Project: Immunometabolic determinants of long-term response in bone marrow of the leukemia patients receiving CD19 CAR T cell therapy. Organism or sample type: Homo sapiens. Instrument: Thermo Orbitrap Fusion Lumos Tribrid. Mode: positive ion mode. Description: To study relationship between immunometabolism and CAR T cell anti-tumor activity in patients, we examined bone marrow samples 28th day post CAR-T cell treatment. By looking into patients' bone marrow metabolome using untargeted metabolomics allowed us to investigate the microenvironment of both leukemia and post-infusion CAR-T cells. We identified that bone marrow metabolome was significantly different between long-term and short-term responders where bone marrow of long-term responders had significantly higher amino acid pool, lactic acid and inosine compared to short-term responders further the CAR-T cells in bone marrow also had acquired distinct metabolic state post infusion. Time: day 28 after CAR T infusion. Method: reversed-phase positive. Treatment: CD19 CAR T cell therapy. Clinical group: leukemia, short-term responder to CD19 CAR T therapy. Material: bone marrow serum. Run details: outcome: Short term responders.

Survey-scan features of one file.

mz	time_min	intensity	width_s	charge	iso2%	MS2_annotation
1047.5018	7.55	9.0e6	3	3	-
1346.7862	7.55	8.5e6	3	-	-
1179.0652	7.55	8.2e6	3	-	-
1346.9298	7.55	8.0e6	2	-	-
1346.6422	7.55	7.5e6	3	-	-
1347.0718	7.55	7.4e6	3	-	-
1047.3905	7.55	5.9e6	2	3	-
1346.4988	7.55	5.7e6	3	1	-
1347.2142	7.55	5.4e6	3	-	-
1215.0767	7.57	3.2e7	2	-	-
1214.9511	7.57	3.0e7	2	1	-
1214.8256	7.57	2.6e7	2	2	-
1214.7009	7.57	1.7e7	3	2	-
1215.4523	7.57	1.3e7	2	-	-
1214.5757	7.57	1.0e7	3	1	-
1388.6573	7.57	8.9e6	2	-	-
1388.3708	7.57	8.9e6	2	-	-
1079.9579	7.57	8.6e6	2	-	-
1080.2921	7.57	7.7e6	2	-	-
1388.5140	7.57	7.5e6	2	-	-
1079.8472	7.57	7.4e6	2	3	-
1388.2287	7.57	6.8e6	2	1	-
1388.0845	7.57	5.7e6	2	-	-
333.1446	7.60	9.1e6	3	1	-
366.1172	7.67	1.3e7	2	1	-
1274.4915	7.77	1.8e7	3	1	-
1274.7779	7.77	1.2e7	3	-	-
1115.3066	7.77	1.2e7	3	-	-
1115.0553	7.77	8.0e6	3	2	-
1274.0632	7.77	6.5e6	3	1	-
1114.9307	7.77	6.0e6	3	-	-
1274.3486	7.78	1.7e7	3	1	-
1274.6350	7.78	1.7e7	3	-	-
1115.4315	7.78	1.4e7	3	-	-
1274.2048	7.78	1.2e7	3	1	-
1115.1811	7.78	1.1e7	3	-	-
1274.9207	7.78	8.6e6	3	-	-
1115.6819	7.78	5.7e6	3	-	-
310.2168	7.85	1.0e7	2	-	-	Methadone, C21H27NO [M+H]+
585.2712	7.86	1.9e7	2	1	-
985.9442	7.86	9.3e6	2	-	-
986.1693	7.86	9.2e6	3	-	-
1109.0607	7.86	7.8e6	5	2	-
1109.6887	7.86	7.2e6	3	-	-
986.2806	7.86	6.7e6	3	-	-
906.6612	7.86	5.9e6	3	-	-
178.2883	7.87	1.5e7	5	-	-
1109.1871	7.87	1.1e7	3	-	-
986.0578	7.87	7.6e6	3	3	-
314.2329	7.88	8.5e6	3	-	-	CAR 10:1, C17H31NO4 [M+H]+
1109.3130	7.88	8.4e6	4	-	-
1108.9351	7.88	7.8e6	3	2	-
1102.1858	7.89	8.6e7	3	-	-
1102.3111	7.89	7.8e7	3	-	-
1101.9352	7.89	5.8e7	3	2	-
979.7219	7.89	4.2e7	3	-	-
1259.4969	7.89	3.3e7	3	-	-
1101.8104	7.89	3.3e7	3	1	-
1102.6868	7.89	3.3e7	3	-	-
980.0554	7.89	3.1e7	3	-	-
979.6105	7.89	3.1e7	3	3	-
1259.6400	7.89	3.0e7	3	-	-
1259.7834	7.89	2.5e7	3	-	-
1259.9262	7.89	1.6e7	3	-	-
1101.6831	7.89	1.3e7	3	-	-
980.3907	7.89	1.1e7	3	-	-
979.3867	7.89	1.0e7	2	-	-
1469.2445	7.89	7.6e6	2	-	-
1102.0607	7.90	7.7e7	3	-	-
1102.5618	7.90	4.6e7	3	-	-
1259.3533	7.90	3.4e7	3	1	-
1259.2103	7.90	2.4e7	3	-	-
1086.1791	7.90	2.0e7	3	-	-
979.4987	7.90	1.9e7	3	3	-
1086.0543	7.90	1.8e7	3	-	-
1085.9272	7.90	1.5e7	3	2	-
1259.0670	7.90	1.3e7	3	1	-
1085.8037	7.90	1.1e7	3	2	-
1086.5544	7.90	1.0e7	3	-	-
965.4930	7.90	8.9e6	3	-	-
1241.3479	7.90	8.8e6	3	-	-
881.8497	7.90	8.3e6	2	-	-
1258.9233	7.90	8.2e6	2	-	-
965.3809	7.90	7.9e6	2	3	-
965.8265	7.90	7.1e6	2	-	-
1240.9176	7.90	6.3e6	2	-	-
1241.2026	7.91	1.2e7	2	-	-
1241.0596	7.91	1.1e7	3	-	-
1086.6800	7.91	7.5e6	2	-	-
1241.4885	7.91	6.8e6	3	-	-
1241.6310	7.91	5.2e6	3	-	-
1088.2512	8.05	7.1e6	3	-	-
315.1342	8.06	6.3e6	3	-	-	C17H19N2O4+
1087.0592	8.07	3.5e7	2	-	-
1159.3974	8.07	3.1e7	2	-	-
1087.1845	8.07	3.0e7	4	-	-
1087.3106	8.07	2.9e7	2	-	-
1159.7305	8.07	2.7e7	3	-	-
1087.3717	8.07	2.5e7	2	1	-
1242.4244	8.07	2.5e7	3	-	-
1023.3503	8.07	2.3e7	3	-	-
1023.4695	8.07	2.0e7	2	-	-
1023.2923	8.07	2.0e7	3	-	-
1242.2102	8.07	2.0e7	2	-	-
1023.1739	8.07	1.8e7	5	-	-
1159.5299	8.07	1.8e7	3	-	-
1159.4632	8.07	1.8e7	5	-	-
1242.1378	8.07	1.7e7	3	-	-
1159.8637	8.07	1.6e7	5	-	-
1242.2818	8.07	1.6e7	5	-	-
1079.2453	8.07	1.5e7	4	-	-
1337.6853	8.07	1.4e7	2	-	-
1449.1577	8.07	1.4e7	4	-	-
1159.2612	8.07	1.3e7	3	3	-
1086.9334	8.07	1.3e7	3	2	-
178.2902	8.07	1.2e7	5	-	-
1449.4938	8.07	1.2e7	2	-	-
1087.5610	8.07	1.1e7	2	-	-
1233.4213	8.07	1.1e7	3	-	-
1023.0557	8.07	1.0e7	4	1	-
1151.3292	8.07	9.7e6	3	-	-
1023.5879	8.07	9.5e6	3	-	-
1337.9942	8.07	8.9e6	3	-	-
1449.4097	8.07	8.8e6	5	-	-
1159.9985	8.07	8.2e6	3	-	-
1338.0702	8.07	7.7e6	3	-	-
966.7770	8.07	7.4e6	4	-	-
966.7219	8.07	7.1e6	5	-	-
1016.0543	8.07	6.8e6	3	-	-
1438.5704	8.07	6.8e6	4	-	-
959.3282	8.07	6.4e6	4	-	-
1078.8695	8.07	6.2e6	5	-	-
1087.2481	8.08	2.5e7	3	-	-
1087.1227	8.08	2.0e7	3	-	-
1242.5676	8.08	1.9e7	3	-	-
1242.4957	8.08	1.8e7	3	-	-
1159.7968	8.08	1.7e7	4	-	-
1023.2332	8.08	1.7e7	4	-	-
1023.4110	8.08	1.6e7	4	-	-
1087.4987	8.08	1.6e7	2	1	-
1079.1201	8.08	1.5e7	3	-	-
1079.3696	8.08	1.4e7	3	-	-
1023.1148	8.08	1.3e7	3	-	-
178.2872	8.08	1.3e7	3	-	-
966.4427	8.08	1.3e7	3	-	-
1233.2063	8.08	1.3e7	3	-	-
966.4986	8.08	1.2e7	5	-	-
966.3865	8.08	1.2e7	4	1	-
1015.7002	8.08	1.1e7	3	-	-
1015.8785	8.08	1.0e7	3	-	-
1449.3258	8.08	1.0e7	4	-	-
1079.0559	8.08	9.7e6	6	-	-
1233.2791	8.08	9.6e6	3	-	-
1233.1347	8.08	9.1e6	3	-	-
1078.9937	8.08	8.7e6	3	2	-
959.4402	8.08	8.6e6	4	-	-
1015.9364	8.08	8.6e6	2	-	-
1015.6420	8.08	8.4e6	3	-	-
1327.8354	8.08	8.4e6	4	-	-
1242.7838	8.08	8.3e6	2	-	-
1449.0751	8.08	7.9e6	3	-	-
966.3303	8.08	7.5e6	3	-	-
1086.8710	8.08	7.2e6	6	-	-
1438.4056	8.08	7.1e6	3	-	-
1337.8416	8.08	6.9e6	3	-	-
1233.0640	8.08	6.1e6	3	-	-
1015.7593	8.08	5.9e6	5	-	-
1078.8052	8.08	5.6e6	5	2	-
966.2196	8.08	5.4e6	2	3	-
1150.7907	8.08	5.4e6	5	3	-
1089.6836	8.08	5.4e6	4	-	-
1079.1827	8.09	1.9e7	3	-	-
1151.0587	8.09	1.1e7	3	-	-
1159.3279	8.09	1.1e7	3	3	-
1078.9307	8.09	1.0e7	2	-	-
1150.8597	8.09	9.3e6	4	3	-
1242.6397	8.09	8.7e6	4	-	-
1150.9253	8.09	8.3e6	5	3	-
1015.8192	8.09	7.4e6	6	-	-
1337.7631	8.09	6.9e6	5	-	-
1015.5811	8.09	6.7e6	3	-	-
1448.9084	8.09	5.8e6	3	3	-
1015.5234	8.09	5.6e6	3	-	-
1071.0532	8.09	5.6e6	3	-	-
316.2484	8.11	1.5e7	2	-	-	CAR 10:0, C17H33NO4 [M+H]+
226.1804	8.20	6.9e6	3	-	-	C13H24NO2+
315.1342	8.26	1.3e7	4	1	-	C17H19N2O4+
274.2741	8.32	1.7e7	2	-	-
414.3005	8.32	1.2e7	3	1	-	C26H40NO3+
522.3553	8.40	2.2e7	66	-	-	LPC 18:1, C26H52NO7P [M+H]+
616.1765	8.40	1.9e7	2	1	7
315.1341	8.42	1.6e7	3	1	-
350.1223	8.44	2.6e7	3	1	-
523.3587	8.50	6.4e6	62	-	-
583.2551	8.52	3.6e7	2	1	5
583.7566	8.52	8.5e6	2	-	-
496.3398	8.59	2.6e7	65	1	-	LPC 16:0, C24H50NO7P [M+H]+
255.1775	8.64	5.4e6	52	1	-
512.3345	8.65	1.2e7	4	1	5
228.1960	8.65	1.0e7	5	1	-	C13H26NO2+
633.2553	8.68	2.1e7	2	1	9
591.3175	8.73	1.7e7	2	1	13
370.2951	8.74	6.2e6	2	1	-	CAR 14:1, C21H39NO4 [M+H]+
158.1540	8.75	8.2e6	3	1	-	C9H20NO+
414.3005	8.84	7.5e6	2	1	-	C26H40NO3+
286.1439	9.01	4.9e7	2	1	-	Piperine, C17H19NO3 [M+H]+
376.2594	9.03	9.5e7	2	1	3	C21H34N3O3+
393.2860	9.03	2.5e7	2	1	-
421.3175	9.03	1.3e7	2	1	-
209.1172	9.03	1.0e7	2	1	-
251.1278	9.03	8.3e6	2	-	-	C14H19O4+
398.2413	9.03	7.5e6	2	1	-
463.2327	9.05	1.5e7	2	1	-	C25H35O8+
526.2644	9.05	8.4e6	2	1	6
327.0082	9.06	6.6e6	3	1	104
424.3422	9.16	2.4e7	2	1	-	C25H46NO4+
415.2117	9.25	4.8e7	2	1	4
460.2693	9.25	1.7e7	3	1	4	C26H38NO6+
432.2381	9.25	1.2e7	3	1	6
437.1934	9.25	1.1e7	3	1	-
112.0179	9.27	5.3e6	9	-	-
400.3421	9.31	2.2e7	2	1	-	C23H46NO4+
112.0178	9.31	5.9e6	2	-	-
372.3471	9.32	2.6e7	2	1	-
377.1665	9.35	6.2e6	3	1	5
426.3579	9.38	3.7e7	2	1	4	C25H48NO4+
357.2788	9.41	1.0e7	2	1	-
112.0179	9.41	6.8e6	12	-	-
510.3553	9.41	5.2e6	15	1	5
241.1984	9.59	5.5e6	51	1	4
400.3785	9.63	4.1e7	2	1	-	C24H50NO3+
428.3733	9.63	7.2e6	2	1	-
112.0184	9.66	8.5e6	3	-	-
542.3243	9.72	1.0e7	3	1	-	LPC 20:5, C28H48NO7P [M+H]+
558.4029	9.72	5.3e6	8	2	-
536.3901	9.75	5.5e6	7	2	-
112.0178	9.77	1.2e7	2	-	-
526.2929	9.80	3.1e7	3	1	5	C27H45NO7P+
514.3768	9.80	6.1e6	7	2	-
631.4502	9.80	5.3e6	7	2	-
468.3085	9.81	2.1e7	4	1	4	LPC 14:0, C22H46NO7P [M+H]+
609.4370	9.81	5.4e6	7	2	-
518.3241	9.83	7.2e6	6	1	-	LPC 18:3, C26H48NO7P [M+H]+
502.2929	9.85	4.3e7	3	1	5
112.0186	9.87	1.1e7	2	-	-
478.2928	9.89	3.4e7	2	1	4
565.4108	9.89	6.1e6	7	2	-
116.9619	9.93	6.6e6	10	-	-
112.0186	9.99	1.2e7	2	-	-
494.3242	10.00	2.9e7	6	1	-
568.3396	10.05	3.1e7	4	1	6	LPC 22:6, C30H50NO7P [M+H]+
484.2541	10.05	5.6e6	3	1	-
291.2532	10.07	8.1e7	3	1	2
335.2793	10.07	5.5e7	3	1	2	C18H39O5+
308.2797	10.07	4.3e7	3	1	2	C16H38NO4+
352.3058	10.07	4.2e7	3	1	2	C18H42NO5+
313.2351	10.07	3.5e7	3	1	-
357.2611	10.07	1.8e7	3	1	-
336.3109	10.07	1.8e7	3	1	-
380.3370	10.07	1.3e7	3	1	-
112.0179	10.12	1.6e7	10	-	-
100.5111	10.15	1.4e7	2	-	-
300.6337	10.15	9.2e6	5	-	-
544.3399	10.16	1.5e8	4	1	5	LPC 20:4, C28H50NO7P [M+H]+
301.1332	10.16	9.0e6	5	2	-
305.2689	10.19	1.3e7	5	1	-
322.2953	10.19	9.1e6	5	1	-
454.2929	10.20	1.8e7	3	1	5	LPE 16:0, C21H44NO7P [M+H]+
100.5099	10.23	1.7e7	14	-	-
112.0179	10.23	1.7e7	6	-	-
111.0202	10.27	4.4e7	107	-	-
100.5107	10.27	1.8e7	3	-	-
157.9885	10.27	8.3e6	86	-	-
116.9619	10.27	7.5e6	16	-	-
520.3397	10.29	2.4e8	6	1	5	LPC 18:2, C26H50NO7P [M+H]+
288.6337	10.29	1.3e7	6	-	-
577.2581	10.29	6.6e6	7	1	-
548.7996	10.30	6.4e6	4	2	-
542.3217	10.30	6.0e6	6	1	-
289.1331	10.31	1.3e7	6	2	-
482.3239	10.32	5.4e6	7	1	7
806.5687	10.34	7.5e6	101	1	22	PC 38:6, C46H80NO8P [M+H]+
480.3084	10.35	1.7e7	3	1	-	LPE 18:1, C23H46NO7P [M+H]+
575.2557	10.36	1.1e7	3	1	-
570.3554	10.36	6.2e6	5	1	-	LPC 22:5, C30H52NO7P [M+H]+
100.0111	10.38	5.5e7	97	1	-
112.0179	10.38	1.7e7	14	-	-
116.9619	10.40	7.4e6	8	-	-
100.5111	10.46	1.6e7	2	-	-
524.3710	10.47	8.2e7	19	1	5	LPC 18:0, C26H54NO7P [M+H]+
112.0187	10.47	1.4e7	2	-	-
111.5191	10.50	2.2e7	47	1	-
311.6618	10.50	5.2e6	12	2	-
221.1168	10.56	8.5e6	3	-	-
331.7122	10.56	6.6e6	2	-	-
221.6159	10.56	6.1e6	2	-	-
190.9988	10.56	5.6e6	3	-	-
111.5198	10.59	1.9e7	3	-	-
100.5111	10.59	1.5e7	2	-	-
116.9619	10.59	7.5e6	8	-	-
112.0180	10.61	1.6e7	6	-	-
112.0186	10.63	1.6e7	2	-	-
269.0995	10.70	5.6e7	3	1	3	C17H17OS+
335.1516	10.70	7.8e6	3	-	-
112.0179	10.73	1.5e7	6	-	-
546.3552	10.82	9.6e6	14	1	7	C26H54NNaO7P+
637.3052	10.83	1.9e7	2	1	-
682.3627	10.83	7.2e6	2	1	-
654.3317	10.83	5.2e6	2	1	-
610.5766	10.85	6.2e6	2	1	-	C38H76NO4+
185.9835	10.92	1.7e7	90	1	-
140.9857	10.92	1.5e7	90	-	-
112.0179	10.92	1.5e7	16	-	-
144.9569	10.92	8.8e6	62	-	-
123.0804	10.92	5.4e6	11	-	-	C8H11O+
144.9822	10.97	7.9e6	25	-	-
235.1324	10.99	1.3e7	3	-	-
235.6316	10.99	1.0e7	3	2	-
190.9988	10.99	8.3e6	3	-	-
359.7437	10.99	8.3e6	2	-	-
337.1672	11.03	1.5e7	3	-	-
144.9569	11.04	7.7e6	30	-	-
144.9821	11.04	7.1e6	5	-	-
256.2635	11.05	1.2e7	3	1	-
496.3397	11.07	1.2e7	22	1	6	LPC 16:0, C24H50NO7P [M+H]+
532.2514	11.08	4.4e7	3	1	6
141.9833	11.09	1.3e7	98	-	-
359.7436	11.10	8.7e7	3	2	-
524.8821	11.10	4.0e7	3	2	-
359.2442	11.10	3.8e7	3	-	-
235.1324	11.10	2.2e7	4	-	-
235.6317	11.10	1.9e7	4	2	-
353.2663	11.10	1.8e7	3	1	-
190.9988	11.10	1.2e7	4	1	-
313.2739	11.10	1.2e7	3	1	-	C19H37O3+
175.9547	11.10	9.2e6	3	-	-
760.5842	11.10	8.1e6	89	1	-	PC 34:1, C42H82NO8P [M+H]+
480.2493	11.10	6.5e6	3	-	-
690.0210	11.10	5.2e6	2	2	-
139.9879	11.12	3.2e7	107	-	-
112.0179	11.13	1.6e7	21	-	-
100.5100	11.13	1.4e7	10	-	-
638.6082	11.14	6.6e6	3	1	-	C40H80NO4+
554.1757	11.17	1.3e7	3	1	38
371.1011	11.17	1.2e7	3	1	21
355.0699	11.17	6.9e6	3	1	-
379.2819	11.17	5.5e6	2	-	-
385.7594	11.19	1.5e7	3	2	-
385.2597	11.19	8.9e6	3	-	-
563.9058	11.19	6.6e6	2	-	-
532.2515	11.22	9.8e7	3	1	5
521.4199	11.23	8.3e6	3	1	-
561.4125	11.23	5.9e6	3	1	-
563.4279	11.26	6.5e6	2	1	-
186.9811	11.26	5.6e6	81	-	-
469.3887	11.26	5.5e6	4	1	-	C28H53O5+
184.9857	11.29	1.4e7	94	-	-
123.0804	11.30	5.5e6	15	-	-
563.4280	11.37	1.6e7	3	1	-
395.2203	11.37	6.3e6	3	1	39
140.9857	11.38	1.1e7	10	-	-
112.0179	11.40	1.3e7	15	-	-
550.6285	11.43	1.2e7	3	1	10
455.3343	11.43	1.1e7	3	1	-
100.5100	11.44	9.6e6	6	-	-
563.4279	11.45	8.2e6	3	1	-
615.4594	11.45	6.6e6	7	-	-
380.2094	11.45	6.4e6	4	1	43
123.0804	11.48	6.4e6	54	1	-	C8H11O+
122.0964	11.53	6.4e6	32	-	-	C8H12N+
100.5100	11.55	6.9e6	6	-	-
585.2701	11.58	5.9e7	4	1	7
299.1392	11.58	3.3e7	4	1	-
583.2548	11.58	7.0e6	3	-	-
584.2625	11.60	1.6e7	8	-	-
124.0869	11.63	4.0e7	2	1	-	C6H10N3+
387.7751	11.64	1.5e7	3	2	-
249.1479	11.64	6.2e6	5	-	-
381.2975	11.65	1.6e7	2	1	-
566.9293	11.65	9.7e6	3	2	-
387.2756	11.65	7.9e6	3	-	-
341.3050	11.65	6.8e6	3	1	-	C21H41O3+
628.1947	11.69	1.8e7	3	1	41
656.2260	11.69	5.5e6	3	1	43
122.0964	11.73	7.3e6	4	-	-	C8H12N+
100.5099	11.73	6.0e6	6	-	-
617.4749	11.77	6.6e6	12	1	-
146.9803	11.83	6.2e6	94	-	-
122.0964	11.99	7.4e6	11	-	-	C8H12N+
100.0111	12.01	6.6e6	6	-	-
504.3600	12.01	5.5e6	3	1	-
111.0202	12.03	8.6e6	5	-	-
619.4907	12.08	8.0e6	11	1	10
111.0202	12.09	7.4e6	5	-	-
124.0869	12.16	6.1e7	2	-	-	C6H10N3+
122.0964	12.22	7.1e6	6	-	-	C8H12N+
708.5114	12.26	7.9e7	8	1	13
663.4538	12.26	7.4e7	8	1	11
702.2136	12.26	1.4e7	3	1	48
685.4354	12.26	6.7e6	8	1	13
